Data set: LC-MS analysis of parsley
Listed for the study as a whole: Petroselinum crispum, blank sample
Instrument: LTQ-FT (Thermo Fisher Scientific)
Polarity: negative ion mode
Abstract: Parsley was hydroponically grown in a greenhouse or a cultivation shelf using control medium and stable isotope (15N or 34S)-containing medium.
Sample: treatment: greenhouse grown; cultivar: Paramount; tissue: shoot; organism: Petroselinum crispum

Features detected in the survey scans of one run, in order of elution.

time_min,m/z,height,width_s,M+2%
13.50,610.5727,2.5e4,68,-
13.50,1354.0109,2.2e4,22,-
13.50,615.7966,2.1e4,55,-
13.50,1348.9366,2.0e4,43,-
13.50,1343.9039,2.0e4,30,-
13.50,373.1351,1.9e4,17,-
13.50,613.6960,1.9e4,34,-
13.50,560.7638,1.9e4,32,-
13.50,841.1355,1.9e4,28,-
13.53,581.6357,6.8e4,17,-
13.53,843.1051,6.1e4,30,-
13.53,503.1618,5.6e4,45,-
13.53,964.8349,5.4e4,41,-
13.53,526.2435,5.4e4,18,-
13.53,517.7221,5.2e4,39,-
13.53,962.2561,5.0e4,30,-
13.53,519.2153,4.5e4,36,-
13.53,967.4274,4.4e4,28,-
13.53,612.6518,4.4e4,47,-
13.53,562.9562,4.3e4,64,-
13.53,959.6908,4.3e4,24,-
13.53,562.0769,4.2e4,41,-
13.53,750.2107,4.2e4,41,-
13.53,560.3272,3.6e4,26,-
13.53,747.0963,3.5e4,63,-
13.53,552.5502,3.4e4,12,-
13.53,677.0259,3.4e4,41,-
13.53,1122.3735,3.3e4,28,-
13.53,561.2008,3.3e4,39,-
13.53,675.7550,2.9e4,34,-
13.53,563.8374,2.8e4,45,-
13.53,1125.8838,2.8e4,24,-
13.53,480.4962,2.7e4,22,-
13.53,839.1751,2.6e4,32,-
13.53,1007.3269,2.3e4,22,-
13.53,846.0772,2.3e4,41,-
13.53,381.1036,2.2e4,10,-
13.53,565.1619,2.2e4,20,-
13.53,409.3038,2.1e4,26,-
13.53,479.8554,2.1e4,40,-
13.53,383.1124,2.1e4,21,-
13.53,667.2292,2.0e4,12,-
13.53,518.4676,1.9e4,24,-
13.53,519.5897,1.9e4,30,-
13.53,561.6386,1.8e4,45,-
13.56,421.0753,8.6e4,23,-
13.56,531.1569,5.8e4,26,-
13.56,690.6751,4.4e4,19,-
13.56,516.9777,3.8e4,45,-
13.56,1124.1264,3.7e4,55,-
13.56,481.1381,3.0e4,49,-
13.56,723.2193,2.6e4,11,-
13.56,442.0313,2.3e4,10,-
13.56,518.8412,2.3e4,62,-
13.56,674.4889,2.2e4,22,-
13.56,483.0746,2.0e4,36,-
13.56,510.9990,2.0e4,17,-
13.56,1004.6040,1.9e4,35,-
13.56,789.3398,1.9e4,18,-
13.56,920.8887,1.9e4,26,-
13.60,581.6171,6.7e4,17,-
13.60,665.2140,6.7e4,23,-
13.60,650.0417,6.1e4,19,-
13.60,605.1565,5.5e4,17,-
13.60,614.7440,4.7e4,43,-
13.60,736.7140,4.3e4,11,-
13.60,552.5399,3.7e4,13,-
13.60,1127.6472,3.3e4,30,-
13.60,442.0373,2.9e4,18,-
13.60,409.2943,2.7e4,28,-
13.60,356.4799,2.2e4,18,-
13.60,483.7248,2.1e4,49,-
13.60,381.0633,2.0e4,12,-
13.60,1227.8337,2.0e4,11,-
13.64,613.9242,2.7e4,21,-
13.64,552.5342,2.1e4,23,-
13.67,581.6035,4.6e4,11,-
13.67,179.0556,4.4e4,8,-
13.67,650.0246,4.1e4,17,-
13.67,736.6925,3.2e4,19,-
13.67,690.6515,3.2e4,12,-
13.67,545.1721,2.4e4,17,-
13.67,828.2600,2.1e4,15,-
13.71,486.1463,3.7e4,13,-
13.71,612.1891,3.6e4,10,-
13.71,409.0754,3.4e4,10,-
13.71,697.2395,3.3e4,8,-
13.71,637.2191,2.4e4,15,-
13.71,1093.3060,2.2e4,8,-
13.71,650.0354,2.2e4,25,-
13.74,179.0558,8.9e4,6,-
13.74,439.0764,5.5e4,38,-
13.74,751.1903,4.2e4,10,-
13.74,863.2868,3.4e4,8,-
13.74,480.4534,2.1e4,12,-
13.78,371.1195,7.5e4,18,-
13.78,373.1353,2.2e4,17,-
13.81,489.1826,6.3e4,10,-
13.81,387.1143,5.1e4,14,-
13.81,341.1091,4.9e4,14,-
13.81,439.0859,4.7e4,10,-
13.81,179.0565,4.6e4,10,-
13.81,519.1930,2.6e4,10,-
13.84,799.2112,7.3e4,8,-
13.84,205.0350,2.3e4,14,-
13.87,457.0964,7.8e4,8,-
13.87,609.1882,5.4e4,12,-
13.87,433.1199,4.5e4,8,-
13.87,353.1091,3.1e4,12,-
13.87,267.0724,3.0e4,8,-
13.87,477.1461,2.3e4,8,-
13.87,523.1881,2.2e4,8,-
13.87,711.2192,2.0e4,12,-
13.91,563.1827,9.8e4,11,-
13.91,601.1295,6.9e4,6,-
13.91,945.2923,5.7e4,8,-
13.91,625.2190,4.3e4,8,-
13.91,771.2402,4.0e4,11,-
13.91,857.2765,3.8e4,8,-
13.91,566.1574,2.9e4,8,-
13.91,1219.4075,2.9e4,6,-
13.91,579.1777,2.0e4,8,-
13.91,389.1301,1.9e4,8,-
13.94,947.3079,8.1e4,8,-
13.94,581.6220,4.4e4,17,-
13.94,526.2297,3.7e4,17,-
13.94,613.9343,3.3e4,16,-
13.94,581.6395,2.9e4,13,-
13.94,526.2453,2.6e4,13,-
13.94,480.4717,2.5e4,17,-
13.94,741.2264,2.0e4,13,-
13.94,613.9536,1.8e4,8,-
13.98,779.2079,7.7e4,7,-
13.98,769.2240,5.8e4,7,-
13.98,737.2348,5.1e4,9,-
13.98,637.1828,5.1e4,20,-
13.98,649.1827,4.8e4,7,-
13.98,473.1510,4.3e4,11,-
13.98,1225.3712,4.0e4,7,-
13.98,1211.3923,3.7e4,5,-
13.98,736.7232,3.6e4,13,-
13.98,635.2029,3.6e4,7,-
13.98,941.2598,2.8e4,9,-
13.98,941.2988,2.7e4,7,-
13.98,443.1039,2.4e4,7,-
13.98,323.0288,2.3e4,5,-
13.98,842.2471,1.9e4,9,-
13.98,547.1514,1.9e4,6,-
14.00,351.0570,1.0e5,9,-
14.00,603.1410,9.3e4,9,-
14.00,838.1325,7.4e4,9,-
14.00,739.2137,6.1e4,11,-
14.00,581.6303,5.8e4,21,-
14.00,912.2751,5.5e4,7,-
14.00,526.2383,5.1e4,21,-
14.00,957.2546,5.1e4,5,-
14.00,513.1097,4.9e4,9,-
14.00,497.1145,4.6e4,7,-
14.00,613.9438,4.0e4,15,-
14.00,871.2552,3.6e4,7,-
14.00,552.5497,2.8e4,27,-
14.00,777.1930,2.8e4,11,-
14.00,850.0629,2.5e4,21,-
14.00,346.0557,2.3e4,9,-
14.00,442.0414,2.1e4,15,-
14.00,409.2993,2.0e4,15,-
14.00,901.3024,1.9e4,9,-
14.03,617.1201,7.6e4,9,-
14.03,482.1080,7.0e4,11,-
14.03,471.1354,6.2e4,11,-
14.03,644.1609,4.9e4,9,-
14.03,261.0731,4.6e4,11,-
14.03,526.2167,3.7e4,11,-
14.03,581.6038,3.7e4,15,-
14.03,437.1049,3.4e4,9,-
14.03,950.2533,3.2e4,9,-
14.03,926.2547,2.9e4,7,-
14.03,633.1878,2.9e4,9,-
14.03,650.0259,2.8e4,15,-
14.03,748.1708,2.7e4,9,-
14.03,736.6928,2.5e4,11,-
14.03,690.6515,2.2e4,17,-
14.03,561.1669,2.2e4,15,-
14.03,552.5232,2.1e4,13,-
14.03,442.0212,1.9e4,20,-
14.03,779.1713,1.9e4,9,-
14.05,613.1598,4.5e4,9,-
14.05,442.0460,2.3e4,21,-
14.05,572.1393,2.2e4,11,-
14.09,637.2191,2.2e4,15,-
14.09,648.1920,2.1e4,13,-
14.09,133.0144,1.8e4,10,-
14.23,645.1880,1.9e4,61,-
14.27,379.0517,4.2e4,18,-
14.27,809.2186,2.0e4,21,-
14.39,707.1877,2.9e4,33,8
14.47,445.0024,7.9e4,26,7
14.47,787.1167,5.8e4,26,4
14.47,649.0289,4.1e4,19,-
14.47,851.2286,2.6e4,22,-
14.47,749.1612,2.3e4,22,-
14.47,387.1143,1.9e4,21,-
14.51,374.9971,2.1e4,23,-
14.55,889.2082,2.0e4,29,15
14.59,887.2499,6.3e4,29,11
14.59,1129.2322,2.1e4,24,17
14.67,717.1124,2.8e4,21,-
14.67,925.2066,2.2e4,19,-
14.75,647.2035,2.6e4,47,-
14.82,445.1197,4.3e4,31,-
14.90,685.1826,4.0e4,48,7
14.90,533.1723,2.2e4,33,-
14.94,515.1253,3.3e4,26,-
14.98,661.1825,3.7e4,43,-
15.19,875.2499,2.4e4,57,9
15.23,877.2080,2.7e4,44,-
15.23,853.2083,1.9e4,49,12
15.27,764.1209,2.1e4,47,-
15.31,191.0199,6.3e4,20,-
15.35,695.1876,3.5e4,55,-
15.35,1105.2323,1.9e4,50,20
15.39,421.0024,9.9e4,50,7
15.39,763.1172,7.3e4,52,-
15.39,650.9848,2.4e4,47,-
15.39,781.1889,2.2e4,61,-
15.43,191.0193,5.9e4,50,-
15.43,439.0763,3.8e4,86,-
15.43,628.9924,2.2e4,39,-
15.51,613.0292,3.1e4,42,8
15.97,341.1090,2.4e4,115,-
16.14,387.1143,3.7e4,51,-
16.67,475.1300,8.1e4,82,-
17.38,387.1142,2.0e4,219,-
20.25,549.1666,7.4e4,15,3
20.25,503.1613,4.4e4,18,2
20.25,643.1719,3.3e4,45,-
20.50,603.1774,5.4e4,19,-
20.50,297.1192,4.9e4,18,-
20.50,343.1247,4.2e4,17,-
20.54,563.1827,2.9e4,10,-
20.54,519.1566,2.9e4,10,-
20.58,943.2777,3.6e4,6,-
20.58,346.0558,3.3e4,11,-
20.58,261.0732,2.7e4,8,-
20.58,635.2040,1.8e4,9,-
20.61,662.1011,7.0e4,11,-
20.61,912.2764,5.3e4,6,-
20.61,644.1613,5.2e4,6,-
20.61,969.1838,4.0e4,6,-
20.61,568.1567,3.6e4,8,-
20.61,431.1771,3.6e4,8,-
20.61,604.2030,3.1e4,8,-
20.61,737.2343,2.8e4,11,-
20.61,653.1395,2.4e4,8,-
20.61,540.0539,2.2e4,8,-
20.61,960.2266,1.9e4,8,-
20.64,441.0887,2.7e4,11,-
20.64,475.1669,2.3e4,9,-
20.99,191.0193,3.1e4,19,1
20.99,191.0200,2.7e4,19,2
21.03,421.0023,2.8e4,20,7
21.22,295.1035,3.4e4,23,2
22.94,611.1437,5.9e4,41,8
24.51,683.1649,1.8e4,17,8
24.70,661.1821,3.6e4,61,6
25.54,473.1331,3.1e4,11,-
25.58,645.1880,4.7e4,64,-
25.63,537.1160,2.7e4,83,2
25.99,387.0933,4.7e4,13,-
26.08,339.1297,5.2e4,13,-
26.08,385.1352,4.8e4,13,-
26.30,421.1351,3.1e4,24,-
26.30,479.0911,2.3e4,61,-
26.30,439.1457,1.8e4,21,-
26.56,393.1767,2.4e4,16,-
26.74,357.1402,2.2e4,11,-
26.87,309.1192,3.6e4,41,-
26.91,397.1352,2.2e4,16,-
26.95,541.2137,2.7e4,28,-
26.99,389.1089,4.6e4,13,-
27.04,479.0911,3.7e4,13,9
27.29,421.1352,5.7e4,15,-
27.29,671.2401,2.1e4,15,-
27.33,375.1298,2.5e4,17,-
27.42,477.1249,4.9e4,13,-
27.42,410.1750,2.4e4,35,-
27.54,659.2763,3.4e4,27,6
27.54,591.2140,2.5e4,12,-
27.54,691.2659,2.0e4,15,-
27.66,397.1352,2.8e4,15,-
27.75,511.2033,2.0e4,15,-
27.87,237.0442,2.4e4,18,6
27.92,681.1735,4.5e4,18,7
27.92,348.0760,3.5e4,20,4
27.92,507.1722,2.7e4,13,-
27.92,350.1459,2.0e4,13,-
28.00,887.2506,3.9e4,20,10
28.04,395.1560,6.0e4,19,-
28.04,807.2952,4.6e4,20,8
28.04,839.2843,3.5e4,15,8
28.08,441.1613,7.7e4,19,2
28.08,562.1193,1.9e4,17,-
28.16,327.1298,4.2e4,14,-
28.36,887.2506,6.6e4,10,-
28.36,891.2787,4.8e4,15,10
28.36,681.1735,4.3e4,12,6
28.44,311.1350,2.2e4,20,-
28.65,517.1592,7.7e4,13,3
28.65,407.1559,7.0e4,12,3
28.70,361.1506,2.6e4,12,-
28.74,421.1352,3.4e4,15,-
28.78,461.1300,3.0e4,12,-
28.82,481.1926,5.0e4,15,-
28.90,493.1562,7.7e4,15,2
28.90,565.1773,3.7e4,12,-
28.90,429.1402,1.9e4,12,-
28.94,399.1508,2.8e4,18,-
28.98,401.1665,4.2e4,12,-
28.98,459.1718,3.0e4,12,-
28.98,413.1665,2.1e4,12,-
29.07,493.1927,2.3e4,13,-
29.07,323.1349,2.1e4,15,-
29.11,539.1979,9.6e4,13,-
29.11,381.1767,4.4e4,15,-
29.11,389.1089,1.9e4,15,-
29.15,363.1661,3.5e4,32,-
29.15,393.1768,1.9e4,20,-
29.19,423.0603,9.6e4,42,3
29.24,553.1776,3.2e4,18,-
29.24,507.1720,1.9e4,18,-
29.28,353.1454,7.9e4,13,-
29.28,399.1508,7.4e4,10,-
29.28,471.1721,2.3e4,15,-
29.28,397.1716,1.9e4,40,-
29.32,443.1770,2.5e4,40,-
29.36,439.1458,4.0e4,20,-
29.40,347.0984,2.9e4,17,-
29.40,301.0931,2.7e4,17,-
29.40,346.1144,2.3e4,17,-
29.48,391.1610,5.1e4,15,-
29.61,409.1352,7.4e4,17,2
29.61,513.2189,2.9e4,15,-
29.65,599.1615,3.5e4,18,-
29.65,441.1614,2.2e4,15,-
29.65,395.1560,1.9e4,15,-
29.69,423.0603,9.9e4,15,4
29.73,463.1094,3.3e4,15,5
29.86,455.1771,5.4e4,47,-
29.90,409.1352,6.8e4,15,-
29.94,407.1560,5.7e4,15,-
29.94,768.1633,5.5e4,37,12
29.94,361.1506,2.7e4,12,-
30.02,380.1562,6.8e4,30,-
30.02,353.1454,2.1e4,19,-
30.06,361.1141,9.5e4,15,-
30.06,345.0828,7.8e4,17,-
30.06,599.1616,6.0e4,12,5
30.06,323.1350,1.9e4,32,-
30.14,449.2029,5.0e4,12,-
30.18,341.1455,5.8e4,17,-
30.18,433.1352,4.4e4,12,-
30.18,479.1407,2.9e4,12,-
30.18,405.1403,2.6e4,47,-
30.27,541.2137,7.1e4,52,-
30.27,353.1454,4.8e4,15,-
30.27,399.1509,4.3e4,15,-
30.27,521.1876,3.2e4,32,-
30.27,495.2083,2.9e4,34,-
30.35,363.1661,3.8e4,12,-
30.35,379.1611,2.3e4,22,-
30.43,561.1858,5.6e4,26,-
30.47,351.1298,8.6e4,34,-
30.55,381.1769,3.2e4,16,-
30.55,355.1071,3.0e4,33,-
30.66,473.1878,2.2e4,31,-
30.70,715.3032,3.2e4,31,18
30.70,481.1930,2.6e4,21,-
30.70,877.3556,2.5e4,12,-
30.70,945.3084,2.2e4,14,13
30.70,709.2929,2.0e4,12,-
30.74,673.2929,8.3e4,19,6
30.74,1159.4678,3.5e4,12,22
30.74,809.3109,1.9e4,15,-
30.78,582.2772,8.4e4,17,-
30.78,445.1386,5.2e4,21,-
30.78,831.2584,3.6e4,12,11
30.78,399.1332,2.4e4,17,15
30.78,787.2330,1.8e4,19,-
30.82,218.1033,1.8e4,15,-
30.87,511.2037,2.4e4,15,-
30.90,445.1928,7.5e4,12,-
30.90,371.1561,3.4e4,14,-
30.90,377.1457,1.8e4,17,-
30.95,509.1879,9.4e4,14,-
30.95,495.2084,6.5e4,14,-
30.95,682.2928,2.0e4,14,-
30.98,309.1193,5.3e4,64,-
30.98,927.3346,3.8e4,19,12
30.98,714.3189,2.7e4,14,-
30.98,895.3080,2.6e4,28,-
